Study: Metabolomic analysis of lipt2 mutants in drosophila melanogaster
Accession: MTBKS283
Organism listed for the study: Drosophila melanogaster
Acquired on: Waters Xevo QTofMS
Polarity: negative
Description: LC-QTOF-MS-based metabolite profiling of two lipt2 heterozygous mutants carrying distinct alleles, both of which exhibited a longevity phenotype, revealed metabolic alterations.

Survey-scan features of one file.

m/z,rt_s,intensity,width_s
142.972,372,2.1e1,6
173.005,373,2.0e1,6
742.071,377,3.5e1,3
202.990,379,4.5e1,28
240.967,381,1.5e1,10
119.035,383,3.4e1,64
112.986,387,3.7e1,177
112.988,392,2.8e1,6
142.022,392,1.7e1,7
142.978,400,2.3e1,6
154.089,404,1.5e1,8
156.991,405,6.7e1,71
142.973,413,2.2e1,11
154.086,415,2.2e1,7
202.988,416,4.3e1,14
119.035,423,3.9e1,83
142.978,425,2.3e1,7
154.089,427,1.9e1,18
142.019,428,1.6e1,15
142.974,434,2.2e1,10
154.084,436,1.6e1,5
217.004,438,1.2e2,101
142.973,447,2.2e1,11
202.988,448,4.3e1,28
480.592,449,2.3e1,6
218.008,450,1.5e1,10
217.003,454,1.2e2,59
142.977,466,3.1e1,22
111.081,469,2.4e1,21
155.070,472,5.2e1,15
244.159,472,3.4e1,14
173.086,472,1.5e1,5
202.990,478,4.5e1,8
111.083,479,2.1e1,7
157.086,487,8.4e1,17
579.032,490,2.8e1,3
141.017,493,2.8e2,211
127.001,493,9.7e1,186
142.975,496,2.7e1,16
238.893,504,1.4e2,5
